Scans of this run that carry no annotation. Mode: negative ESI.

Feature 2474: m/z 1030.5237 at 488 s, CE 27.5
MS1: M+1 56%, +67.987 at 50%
{"ms2": {"79.904": 5, "91.977": 18, "112.987": 100, "180.975": 6, "258.263": 5, "271.006": 5, "286.947": 5, "905.070": 7, "923.761": 7}}

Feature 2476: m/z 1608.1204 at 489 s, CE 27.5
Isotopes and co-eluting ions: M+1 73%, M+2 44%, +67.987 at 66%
{"ms2": {"279.233": 100, "318.393": 12, "338.957": 13, "557.905": 14, "743.725": 19, "766.542": 27, "948.177": 16, "977.121": 19, "1313.743": 18, "1353.344": 18}}

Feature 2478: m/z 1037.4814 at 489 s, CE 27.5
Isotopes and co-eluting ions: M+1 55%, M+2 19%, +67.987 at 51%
{"ms2": {"91.977": 72, "112.987": 19, "255.234": 21, "279.232": 19, "300.729": 16, "519.297": 20, "833.519": 100, "833.667": 18}}

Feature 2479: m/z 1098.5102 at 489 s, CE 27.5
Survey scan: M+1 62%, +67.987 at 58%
{"ms2": {"91.976": 56, "112.987": 100, "134.010": 11, "139.079": 10, "288.247": 11, "330.325": 13, "481.282": 11, "759.415": 11, "845.152": 11, "1070.699": 11}}

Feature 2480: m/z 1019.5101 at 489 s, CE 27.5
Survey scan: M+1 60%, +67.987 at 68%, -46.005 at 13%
{"ms2": {"91.973": 93, "91.979": 67, "241.010": 47, "281.248": 62, "303.233": 69, "417.244": 40, "447.915": 36, "816.678": 35, "883.533": 100, "931.393": 34}}

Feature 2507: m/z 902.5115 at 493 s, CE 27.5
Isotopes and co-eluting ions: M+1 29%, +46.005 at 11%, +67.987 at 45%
{"ms2": {"91.973": 90, "177.858": 29, "241.014": 30, "255.234": 39, "279.233": 79, "348.216": 26, "411.849": 30, "415.290": 26, "515.100": 26, "834.521": 100}}

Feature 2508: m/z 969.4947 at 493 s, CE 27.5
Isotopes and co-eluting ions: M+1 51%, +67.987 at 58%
{"ms2": {"91.974": 79, "91.979": 26, "175.800": 25, "241.013": 25, "255.234": 36, "279.232": 29, "351.082": 26, "474.724": 27, "738.834": 29, "833.521": 100}}

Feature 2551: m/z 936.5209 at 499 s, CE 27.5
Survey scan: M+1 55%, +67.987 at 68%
{"ms2": {"91.975": 30, "112.987": 100, "191.956": 5, "259.157": 6, "572.833": 6, "858.161": 6}}

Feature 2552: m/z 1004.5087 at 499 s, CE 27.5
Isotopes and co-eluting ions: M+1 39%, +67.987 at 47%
{"ms2": {"91.977": 28, "112.987": 100, "151.835": 8, "333.740": 8, "369.456": 10, "760.972": 9, "803.761": 9}}

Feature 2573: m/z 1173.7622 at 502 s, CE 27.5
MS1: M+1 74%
{"ms2": {"91.973": 8, "91.979": 9, "125.841": 4, "149.148": 4, "257.155": 18, "479.769": 5, "677.414": 5, "1173.760": 100}}

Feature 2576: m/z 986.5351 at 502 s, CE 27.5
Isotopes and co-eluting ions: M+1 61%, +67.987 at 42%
{"ms2": {"91.977": 17, "112.987": 100, "127.056": 4, "274.221": 4, "332.223": 4, "403.315": 5, "423.161": 5, "423.379": 7, "813.060": 5}}

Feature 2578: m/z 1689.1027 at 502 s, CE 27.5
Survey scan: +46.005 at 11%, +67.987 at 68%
{"ms2": {"236.257": 72, "241.426": 78, "340.582": 90, "429.635": 88, "581.307": 92, "593.009": 77, "688.556": 98, "849.620": 100, "935.545": 88, "1141.006": 100}}

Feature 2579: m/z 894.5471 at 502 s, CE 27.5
{"ms2": {"89.025": 100, "91.977": 24, "112.987": 22, "255.231": 9, "292.000": 6}}

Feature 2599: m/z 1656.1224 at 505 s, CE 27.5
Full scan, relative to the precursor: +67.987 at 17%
{"ms2": {"255.233": 67, "256.237": 14, "283.243": 36, "284.247": 10, "327.233": 100, "328.237": 23, "480.310": 15, "481.314": 6, "790.541": 31, "791.544": 27}}

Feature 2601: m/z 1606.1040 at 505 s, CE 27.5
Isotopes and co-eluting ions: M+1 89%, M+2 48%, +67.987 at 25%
{"ms2": {"209.577": 41, "255.233": 88, "277.219": 100, "327.233": 65, "382.954": 44, "487.493": 53, "531.775": 47, "1217.737": 61, "1316.144": 81}}

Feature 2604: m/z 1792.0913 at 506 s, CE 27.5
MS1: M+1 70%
{"ms2": {"132.035": 57, "149.130": 52, "178.958": 60, "256.653": 69, "272.259": 77, "309.135": 85, "475.526": 77, "542.221": 88, "770.411": 85, "801.154": 100}}

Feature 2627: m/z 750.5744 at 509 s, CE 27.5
{"ms2": {"78.959": 5, "91.975": 7, "168.044": 18, "169.048": 4, "170.048": 4, "227.202": 84, "255.233": 100, "688.551": 5, "689.558": 4, "690.558": 45}}

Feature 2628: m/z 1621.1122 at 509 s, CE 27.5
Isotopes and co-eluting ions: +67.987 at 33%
{"ms2": {"112.987": 71, "168.043": 15, "288.182": 10, "304.097": 9, "378.846": 11, "463.620": 11, "528.705": 12, "663.905": 12, "687.546": 100, "1259.025": 17}}

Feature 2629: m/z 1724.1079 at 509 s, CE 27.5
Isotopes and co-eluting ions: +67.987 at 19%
{"ms2": {"173.919": 64, "178.801": 58, "255.235": 85, "327.233": 74, "351.908": 79, "598.904": 82, "683.514": 90, "1042.202": 94, "1119.444": 100, "1251.134": 95}}

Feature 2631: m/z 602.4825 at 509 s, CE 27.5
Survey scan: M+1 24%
{"ms2": {"81.924": 4, "91.976": 16, "103.864": 4, "107.050": 4, "237.040": 5, "393.204": 5, "602.484": 100}}

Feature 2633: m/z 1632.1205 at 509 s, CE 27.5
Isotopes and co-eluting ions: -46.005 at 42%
{"ms2": {"309.138": 82, "472.229": 88, "479.367": 77, "543.656": 89, "689.843": 77, "739.705": 89, "797.862": 89, "830.524": 100, "947.858": 99, "1007.670": 94}}

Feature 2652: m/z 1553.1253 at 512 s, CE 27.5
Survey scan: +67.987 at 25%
{"ms2": {"168.044": 9, "255.233": 4, "327.232": 6, "687.546": 100, "790.533": 3}}

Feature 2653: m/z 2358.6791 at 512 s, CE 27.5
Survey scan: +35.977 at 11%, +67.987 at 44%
{"ms2": {"168.044": 8, "205.581": 3, "255.234": 8, "283.243": 5, "325.487": 3, "327.234": 11, "687.546": 100, "688.544": 21, "694.644": 4, "790.540": 9}}

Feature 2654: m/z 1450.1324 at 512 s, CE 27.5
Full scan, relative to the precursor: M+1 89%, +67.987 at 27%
{"ms2": {"168.044": 11, "687.545": 100}}

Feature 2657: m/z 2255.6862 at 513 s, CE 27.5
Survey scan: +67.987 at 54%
{"ms2": {"168.044": 5, "264.991": 4, "431.590": 5, "434.419": 4, "687.545": 100, "688.548": 15, "867.636": 5, "877.756": 6, "1199.671": 7, "1954.020": 6}}

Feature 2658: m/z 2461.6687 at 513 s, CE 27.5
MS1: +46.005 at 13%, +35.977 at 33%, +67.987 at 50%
{"ms2": {"247.902": 14, "255.234": 61, "263.445": 16, "283.242": 20, "325.141": 17, "327.233": 100, "576.978": 23, "790.542": 62, "1942.563": 28}}

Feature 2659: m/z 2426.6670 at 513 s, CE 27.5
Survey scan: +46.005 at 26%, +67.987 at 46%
{"ms2": {"237.243": 14, "245.248": 15, "282.752": 17, "593.754": 17, "687.545": 100, "688.543": 21, "1027.312": 21, "1272.680": 23, "1301.640": 25, "1630.356": 30}}

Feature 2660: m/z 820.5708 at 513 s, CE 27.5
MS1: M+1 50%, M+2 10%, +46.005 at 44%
{"ms2": {"59.014": 17, "91.976": 49, "214.187": 14, "255.233": 45, "271.228": 100, "281.249": 61, "297.243": 69, "321.023": 14, "365.755": 15}}

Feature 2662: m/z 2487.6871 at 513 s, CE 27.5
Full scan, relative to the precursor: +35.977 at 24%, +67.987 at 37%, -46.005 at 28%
{"ms2": {"208.326": 42, "255.234": 100, "283.245": 66, "327.233": 89, "368.804": 63, "501.863": 49, "541.275": 53, "790.548": 76, "888.358": 67, "1162.573": 68}}

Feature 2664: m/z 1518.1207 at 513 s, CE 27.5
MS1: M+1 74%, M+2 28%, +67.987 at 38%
{"ms2": {"112.987": 79, "162.342": 29, "280.009": 35, "522.401": 35, "622.647": 33, "687.548": 100, "886.727": 35}}

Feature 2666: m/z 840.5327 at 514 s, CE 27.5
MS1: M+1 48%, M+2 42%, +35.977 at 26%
{"ms2": {"91.976": 100, "191.796": 23, "226.181": 27, "255.233": 72, "283.245": 32, "327.233": 79}}

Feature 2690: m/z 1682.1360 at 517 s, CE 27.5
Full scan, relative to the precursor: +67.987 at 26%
{"ms2": {"255.234": 30, "281.249": 48, "283.245": 40, "284.250": 18, "327.233": 100, "328.238": 25, "406.366": 17, "636.036": 14, "712.900": 14, "1035.660": 14}}

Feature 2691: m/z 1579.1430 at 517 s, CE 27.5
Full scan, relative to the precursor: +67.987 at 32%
{"ms2": {"168.044": 19, "188.913": 6, "242.494": 9, "251.760": 7, "281.247": 7, "349.251": 9, "379.345": 8, "625.233": 10, "687.544": 100, "688.549": 83}}

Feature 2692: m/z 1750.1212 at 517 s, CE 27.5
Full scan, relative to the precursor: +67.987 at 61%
{"ms2": {"166.188": 50, "173.013": 48, "194.398": 48, "200.504": 61, "230.846": 67, "280.169": 62, "508.136": 71, "633.203": 89, "644.271": 87, "1729.297": 100}}

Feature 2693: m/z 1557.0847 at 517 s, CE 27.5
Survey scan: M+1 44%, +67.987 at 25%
{"ms2": {"187.813": 40, "222.279": 35, "227.202": 57, "255.234": 100, "327.236": 55, "366.189": 43, "568.321": 46, "1009.089": 54, "1436.720": 57, "1500.599": 62}}

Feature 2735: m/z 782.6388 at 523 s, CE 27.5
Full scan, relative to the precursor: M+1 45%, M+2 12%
{"ms2": {"78.959": 12, "168.044": 43, "722.617": 100}}

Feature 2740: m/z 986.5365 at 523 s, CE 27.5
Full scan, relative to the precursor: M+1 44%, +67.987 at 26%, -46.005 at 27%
{"ms2": {"91.972": 21, "91.978": 42, "112.987": 100, "134.090": 13, "178.212": 12, "577.722": 15, "662.030": 15}}

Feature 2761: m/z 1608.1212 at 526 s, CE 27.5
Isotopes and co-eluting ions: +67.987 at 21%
{"ms2": {"255.233": 47, "256.237": 6, "259.243": 7, "303.233": 100, "304.237": 25, "480.311": 9, "766.540": 26, "767.546": 19}}

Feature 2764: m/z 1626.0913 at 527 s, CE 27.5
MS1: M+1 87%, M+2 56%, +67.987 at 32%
{"ms2": {"112.987": 100, "114.425": 23, "200.102": 30, "255.233": 41, "428.779": 33, "429.814": 37, "547.932": 39, "638.415": 36, "693.204": 37, "819.089": 37}}

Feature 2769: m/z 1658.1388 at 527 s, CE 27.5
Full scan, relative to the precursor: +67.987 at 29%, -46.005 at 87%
{"ms2": {"131.811": 26, "135.690": 24, "202.803": 37, "215.372": 31, "281.250": 67, "282.082": 34, "303.233": 100, "327.234": 80, "435.220": 36, "593.931": 42}}

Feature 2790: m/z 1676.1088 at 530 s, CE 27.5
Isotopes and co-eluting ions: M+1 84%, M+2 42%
{"ms2": {"147.122": 14, "153.658": 15, "164.650": 17, "255.234": 46, "284.091": 18, "303.233": 100, "455.079": 25, "496.213": 24, "644.583": 27, "766.544": 31}}

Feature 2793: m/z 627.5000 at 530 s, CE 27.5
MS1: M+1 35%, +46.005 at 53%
{"ms2": {"64.052": 3, "77.871": 3, "91.974": 11, "409.253": 4, "627.500": 100}}

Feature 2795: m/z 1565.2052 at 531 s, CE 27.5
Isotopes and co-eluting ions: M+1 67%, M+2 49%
{"ms2": {"131.336": 10, "152.109": 10, "158.998": 10, "165.699": 9, "168.044": 15, "201.483": 10, "722.616": 100, "723.620": 53, "1351.152": 20, "1351.462": 19}}

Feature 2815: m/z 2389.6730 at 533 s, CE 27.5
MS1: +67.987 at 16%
{"ms2": {"255.233": 39, "259.244": 6, "303.233": 100, "304.237": 8, "480.310": 12, "766.540": 46, "767.544": 10}}

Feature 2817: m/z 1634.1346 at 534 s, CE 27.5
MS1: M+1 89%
{"ms2": {"255.233": 20, "259.243": 7, "281.249": 23, "303.233": 100, "480.309": 5, "506.326": 3, "766.539": 14, "792.560": 15}}

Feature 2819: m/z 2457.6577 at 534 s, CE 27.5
{"ms2": {"179.839": 23, "255.237": 45, "283.862": 31, "303.234": 100, "434.554": 37, "600.782": 41, "766.542": 59, "815.321": 42, "2157.682": 49}}

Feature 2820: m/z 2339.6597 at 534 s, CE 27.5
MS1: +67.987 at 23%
{"ms2": {"253.218": 47, "255.234": 75, "303.233": 100, "524.408": 15, "586.599": 14, "716.527": 29, "734.900": 17, "766.540": 44, "882.361": 15, "902.749": 14}}

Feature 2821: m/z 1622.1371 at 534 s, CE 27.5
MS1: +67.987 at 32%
{"ms2": {"213.163": 17, "218.382": 18, "255.233": 53, "285.697": 19, "303.233": 100, "304.234": 35, "308.972": 19, "338.585": 18, "674.397": 23, "808.909": 25}}

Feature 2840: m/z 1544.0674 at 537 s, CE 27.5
{"ms2": {"161.504": 32, "167.472": 38, "228.955": 41, "255.233": 72, "283.244": 46, "327.233": 100, "347.095": 40, "364.802": 37, "1178.198": 44}}

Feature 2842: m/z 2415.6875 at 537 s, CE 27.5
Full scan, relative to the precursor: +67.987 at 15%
{"ms2": {"255.233": 29, "259.244": 6, "281.249": 17, "303.233": 100, "304.236": 6, "480.310": 6, "766.539": 29, "767.547": 5, "792.556": 17, "793.557": 4}}

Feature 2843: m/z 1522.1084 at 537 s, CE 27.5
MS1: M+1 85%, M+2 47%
{"ms2": {"152.997": 5, "241.218": 36, "287.286": 5, "288.293": 100, "469.261": 4, "740.548": 47, "833.947": 3, "1421.125": 3, "1444.916": 4}}

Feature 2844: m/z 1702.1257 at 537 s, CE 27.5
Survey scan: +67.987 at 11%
{"ms2": {"125.023": 38, "141.507": 50, "220.306": 73, "290.477": 69, "303.232": 100, "394.529": 80, "650.788": 78, "887.139": 92}}

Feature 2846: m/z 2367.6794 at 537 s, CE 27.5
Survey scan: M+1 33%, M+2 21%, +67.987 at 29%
{"ms2": {"252.188": 13, "253.218": 35, "255.233": 27, "281.249": 42, "303.234": 100, "364.595": 16, "504.215": 15, "677.519": 17, "766.540": 27, "1475.163": 20}}

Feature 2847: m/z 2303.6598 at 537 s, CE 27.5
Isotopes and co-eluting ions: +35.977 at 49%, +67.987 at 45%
{"ms2": {"241.218": 45, "288.293": 100, "467.203": 17, "740.550": 64, "741.549": 21, "1444.238": 20, "2262.634": 23}}

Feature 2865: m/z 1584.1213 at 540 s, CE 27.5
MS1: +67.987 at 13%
{"ms2": {"224.070": 5, "253.218": 8, "255.233": 70, "259.244": 6, "279.233": 100, "281.249": 11, "303.233": 93, "480.311": 17, "742.541": 33, "766.540": 33}}

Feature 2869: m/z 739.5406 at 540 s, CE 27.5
{"ms2": {"91.971": 6, "91.978": 10, "152.998": 8, "171.007": 4, "241.218": 35, "269.806": 4, "287.286": 100, "469.259": 4, "705.036": 4, "739.547": 8}}

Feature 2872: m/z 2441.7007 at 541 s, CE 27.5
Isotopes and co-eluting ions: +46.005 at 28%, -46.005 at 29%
{"ms2": {"176.479": 48, "219.715": 49, "237.947": 48, "303.234": 76, "369.837": 60, "382.861": 58, "554.295": 68, "576.281": 70, "1657.192": 100, "2160.605": 84}}

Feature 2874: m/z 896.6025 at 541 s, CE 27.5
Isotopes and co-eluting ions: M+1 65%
{"ms2": {"89.025": 100, "91.975": 42, "112.987": 25, "303.233": 20, "438.743": 11}}

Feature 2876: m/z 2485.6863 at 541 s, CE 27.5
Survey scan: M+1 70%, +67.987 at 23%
{"ms2": {"216.574": 57, "288.889": 64, "301.022": 57, "302.422": 69, "389.670": 70, "440.270": 73, "503.088": 72, "551.176": 73, "1053.695": 84, "1712.356": 100}}

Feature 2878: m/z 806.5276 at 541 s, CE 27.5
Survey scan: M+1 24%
{"ms2": {"91.975": 27, "255.234": 15, "256.237": 20, "257.240": 19, "279.234": 60, "280.236": 100, "281.240": 71, "282.244": 24, "283.247": 10, "746.555": 12}}

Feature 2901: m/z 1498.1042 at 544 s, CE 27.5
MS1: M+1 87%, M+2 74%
{"ms2": {"138.142": 11, "162.934": 14, "241.217": 28, "288.292": 100, "293.074": 14, "310.912": 13, "534.006": 14, "740.547": 53}}

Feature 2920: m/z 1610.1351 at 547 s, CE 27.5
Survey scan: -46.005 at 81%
{"ms2": {"224.070": 4, "255.233": 35, "279.202": 5, "279.233": 100, "281.249": 40, "303.233": 90, "480.311": 5, "506.324": 9, "742.541": 35, "792.556": 36}}

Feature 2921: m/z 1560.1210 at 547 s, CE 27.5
{"ms2": {"255.233": 34, "279.233": 100, "480.310": 6, "742.540": 36}}

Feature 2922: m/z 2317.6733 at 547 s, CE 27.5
{"ms2": {"255.233": 34, "279.233": 100, "280.236": 8, "480.310": 8, "742.541": 47, "743.544": 11}}

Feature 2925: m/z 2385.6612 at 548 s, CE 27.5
{"ms2": {"245.762": 18, "255.233": 22, "279.232": 100, "742.542": 51, "743.555": 24, "805.304": 24, "1276.495": 29, "1841.824": 32}}

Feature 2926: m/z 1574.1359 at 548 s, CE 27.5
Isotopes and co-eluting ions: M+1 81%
{"ms2": {"255.233": 25, "260.036": 4, "279.233": 100, "285.511": 4, "354.379": 4, "500.360": 4, "641.057": 5, "690.022": 5, "742.546": 22, "773.153": 6}}

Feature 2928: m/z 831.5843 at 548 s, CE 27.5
{"ms2": {"91.975": 38, "279.233": 80, "280.237": 100, "281.241": 68, "282.250": 33, "283.243": 43, "284.249": 27, "327.233": 71, "328.237": 56, "521.308": 16}}

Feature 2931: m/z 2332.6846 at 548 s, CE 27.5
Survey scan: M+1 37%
{"ms2": {"198.788": 10, "234.927": 11, "255.233": 42, "279.234": 100, "296.460": 13, "303.152": 13, "455.390": 17, "580.555": 14, "605.409": 14, "742.542": 34}}

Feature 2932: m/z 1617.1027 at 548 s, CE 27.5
{"ms2": {"223.615": 11, "241.012": 27, "255.233": 15, "305.249": 25, "323.445": 15, "330.273": 13, "609.765": 17, "859.532": 100, "916.218": 18, "1266.440": 20}}

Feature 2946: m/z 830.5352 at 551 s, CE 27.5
{"ms2": {"91.974": 6, "168.044": 7, "279.233": 100, "280.236": 99, "281.245": 51, "282.252": 36, "283.246": 17, "327.233": 23, "520.301": 7, "770.563": 8}}

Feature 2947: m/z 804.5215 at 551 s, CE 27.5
{"ms2": {"91.973": 5, "168.044": 4, "255.233": 39, "256.237": 29, "257.240": 11, "279.233": 100, "280.237": 98, "281.239": 38, "327.235": 5, "744.547": 10}}

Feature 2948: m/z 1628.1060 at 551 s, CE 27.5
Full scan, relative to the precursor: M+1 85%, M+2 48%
{"ms2": {"112.987": 100, "140.539": 8, "143.107": 9, "250.775": 11, "255.233": 20, "279.233": 58, "336.964": 10, "742.550": 15}}

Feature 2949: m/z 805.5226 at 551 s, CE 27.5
{"ms2": {"255.233": 26, "256.237": 31, "257.240": 16, "279.233": 77, "280.237": 100, "281.239": 54, "282.243": 16, "327.232": 4, "328.238": 5, "745.551": 10}}

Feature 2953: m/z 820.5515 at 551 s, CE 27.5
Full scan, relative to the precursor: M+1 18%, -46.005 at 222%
{"ms2": {"61.988": 100, "91.975": 14, "279.234": 22, "281.249": 12, "317.766": 11, "348.838": 9, "363.727": 10, "408.039": 10, "532.719": 10, "533.020": 9}}

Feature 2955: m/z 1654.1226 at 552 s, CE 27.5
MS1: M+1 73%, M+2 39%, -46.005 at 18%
{"ms2": {"174.677": 35, "196.458": 36, "200.584": 37, "211.027": 36, "213.384": 37, "223.606": 39, "227.943": 47, "279.233": 100, "417.602": 41, "738.958": 57}}

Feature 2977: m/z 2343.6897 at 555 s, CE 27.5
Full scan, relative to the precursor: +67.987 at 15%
{"ms2": {"255.234": 20, "279.233": 100, "280.237": 7, "281.249": 12, "480.310": 4, "742.540": 31, "743.545": 6, "768.558": 15}}

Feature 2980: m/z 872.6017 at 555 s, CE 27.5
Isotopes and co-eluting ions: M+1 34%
{"ms2": {"89.025": 100, "91.974": 66, "112.987": 31, "279.232": 26, "281.248": 8, "325.794": 6, "467.239": 6, "514.282": 7, "670.945": 7, "694.855": 6}}

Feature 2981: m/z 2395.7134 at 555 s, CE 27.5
{"ms2": {"244.047": 15, "262.748": 16, "279.233": 100, "281.249": 38, "303.234": 15, "381.975": 15, "768.555": 44, "1019.562": 22, "1157.480": 23, "1271.659": 22}}

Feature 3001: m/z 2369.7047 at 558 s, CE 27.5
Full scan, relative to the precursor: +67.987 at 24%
{"ms2": {"255.233": 12, "279.202": 5, "279.233": 100, "280.236": 7, "281.249": 28, "303.232": 4, "506.329": 5, "742.536": 12, "768.556": 27, "769.555": 7}}

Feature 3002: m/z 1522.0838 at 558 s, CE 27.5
{"ms2": {"106.899": 5, "110.329": 7, "123.607": 6, "127.400": 7, "255.233": 43, "259.244": 8, "303.233": 100, "738.503": 13, "890.926": 7, "966.346": 8}}

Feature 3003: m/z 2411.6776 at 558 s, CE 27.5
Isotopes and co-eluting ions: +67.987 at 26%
{"ms2": {"209.517": 23, "279.233": 100, "295.910": 27, "384.849": 26, "449.767": 34, "742.543": 53, "1095.608": 35, "1235.082": 40, "1463.641": 36, "2221.479": 37}}

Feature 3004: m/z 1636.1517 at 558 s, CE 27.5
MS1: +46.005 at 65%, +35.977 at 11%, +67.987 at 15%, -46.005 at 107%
{"ms2": {"112.862": 15, "232.823": 18, "279.233": 99, "280.236": 42, "281.249": 44, "303.233": 100, "670.855": 22, "671.162": 25, "697.081": 24, "1533.438": 30}}

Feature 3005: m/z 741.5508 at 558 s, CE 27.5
{"ms2": {"91.976": 57, "241.218": 44, "255.234": 31, "256.237": 50, "288.292": 93, "289.297": 100, "303.233": 34, "304.236": 61, "305.239": 52, "741.549": 38}}

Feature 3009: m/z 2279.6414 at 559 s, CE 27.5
{"ms2": {"167.226": 12, "255.232": 37, "286.134": 14, "303.233": 100, "304.237": 21, "333.670": 14, "738.507": 28, "842.185": 22, "1819.116": 20}}

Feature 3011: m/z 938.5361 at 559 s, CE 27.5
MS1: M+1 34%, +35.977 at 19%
{"ms2": {"73.988": 14, "91.976": 75, "112.987": 100, "121.928": 13, "319.326": 14, "329.195": 15, "376.074": 14, "433.654": 14, "435.046": 15, "476.462": 15}}

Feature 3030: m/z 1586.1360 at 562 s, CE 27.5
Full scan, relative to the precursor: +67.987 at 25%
{"ms2": {"255.233": 15, "279.233": 100, "281.249": 21, "480.311": 4, "506.326": 3, "742.541": 18, "768.558": 20}}

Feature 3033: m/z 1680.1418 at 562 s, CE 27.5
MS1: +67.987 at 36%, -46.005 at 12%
{"ms2": {"140.773": 58, "225.221": 61, "248.700": 74, "270.169": 71, "279.231": 85, "281.249": 97, "364.987": 79, "429.448": 92, "743.379": 94, "870.893": 100}}

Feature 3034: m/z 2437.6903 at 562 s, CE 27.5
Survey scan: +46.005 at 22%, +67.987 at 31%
{"ms2": {"279.234": 100, "358.973": 23, "396.103": 26, "679.427": 25, "768.578": 32, "938.775": 29, "1436.771": 37}}

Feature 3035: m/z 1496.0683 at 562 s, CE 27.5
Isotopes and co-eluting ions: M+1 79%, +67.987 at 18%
{"ms2": {"143.095": 17, "255.235": 50, "303.233": 100, "304.056": 19, "627.246": 19, "644.178": 18, "738.527": 23, "740.815": 22, "890.248": 24}}

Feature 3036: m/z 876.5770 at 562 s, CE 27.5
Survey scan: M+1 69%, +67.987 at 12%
{"ms2": {"65.882": 24, "91.974": 100, "91.979": 35, "180.963": 22, "273.034": 26, "281.226": 52, "281.253": 33, "283.264": 86, "412.723": 24, "537.056": 28}}

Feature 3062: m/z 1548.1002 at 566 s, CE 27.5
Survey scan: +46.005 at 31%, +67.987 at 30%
{"ms2": {"113.702": 10, "125.015": 10, "271.201": 10, "281.249": 38, "303.233": 100, "432.290": 10}}

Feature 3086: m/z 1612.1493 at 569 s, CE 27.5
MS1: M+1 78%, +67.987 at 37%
{"ms2": {"255.234": 16, "279.234": 100, "281.249": 26, "324.005": 7, "329.250": 7, "350.364": 8, "530.504": 10, "585.497": 10, "669.779": 10, "768.552": 20}}

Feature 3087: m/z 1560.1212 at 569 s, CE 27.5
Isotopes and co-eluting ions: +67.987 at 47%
{"ms2": {"255.234": 42, "279.233": 100, "280.237": 35, "399.294": 12, "421.965": 10, "431.923": 12, "742.541": 36, "743.537": 16, "805.375": 15, "1357.447": 15}}

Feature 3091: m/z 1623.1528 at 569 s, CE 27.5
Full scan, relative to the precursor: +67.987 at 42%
{"ms2": {"112.987": 100, "158.301": 25, "227.261": 25, "253.240": 26, "279.234": 46, "319.301": 35, "339.029": 29, "547.731": 36, "856.286": 38, "967.439": 46}}

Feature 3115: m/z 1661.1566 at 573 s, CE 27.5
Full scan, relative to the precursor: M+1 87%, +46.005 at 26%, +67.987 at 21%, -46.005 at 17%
{"ms2": {"255.233": 33, "256.235": 9, "285.259": 19, "329.249": 100, "330.253": 17, "480.314": 10, "496.120": 9, "505.733": 9, "792.556": 35, "793.562": 19}}

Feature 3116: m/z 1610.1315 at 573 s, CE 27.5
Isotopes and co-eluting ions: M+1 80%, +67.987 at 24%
{"ms2": {"255.233": 85, "279.233": 100, "288.292": 20, "329.249": 78, "426.827": 20, "461.769": 19, "635.167": 23, "742.540": 70, "792.555": 36, "1545.443": 26}}

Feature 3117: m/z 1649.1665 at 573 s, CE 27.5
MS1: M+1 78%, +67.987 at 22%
{"ms2": {"126.692": 44, "256.857": 67, "393.234": 78, "733.802": 79, "895.101": 86, "915.792": 94, "1190.988": 100}}

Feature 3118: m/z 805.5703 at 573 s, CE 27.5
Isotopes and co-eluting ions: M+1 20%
{"ms2": {"91.977": 63, "238.757": 14, "255.234": 24, "256.237": 37, "257.240": 30, "279.233": 72, "280.237": 100, "281.241": 52, "288.293": 22, "642.879": 16}}

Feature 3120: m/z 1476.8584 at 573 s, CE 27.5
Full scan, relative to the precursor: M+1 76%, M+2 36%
{"ms2": {"123.972": 60, "240.941": 67, "276.321": 60, "283.280": 54, "306.083": 100, "435.076": 71, "1300.888": 62, "1455.946": 83}}

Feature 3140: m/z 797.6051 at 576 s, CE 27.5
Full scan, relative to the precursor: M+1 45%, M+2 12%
{"ms2": {"241.218": 33, "288.293": 100, "466.295": 4, "737.582": 4}}

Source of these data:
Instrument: Thermo Q Exactive Orbitrap
Study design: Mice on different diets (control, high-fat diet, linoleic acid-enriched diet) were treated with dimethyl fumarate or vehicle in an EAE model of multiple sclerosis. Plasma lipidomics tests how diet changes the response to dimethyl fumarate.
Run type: pooled QC
Run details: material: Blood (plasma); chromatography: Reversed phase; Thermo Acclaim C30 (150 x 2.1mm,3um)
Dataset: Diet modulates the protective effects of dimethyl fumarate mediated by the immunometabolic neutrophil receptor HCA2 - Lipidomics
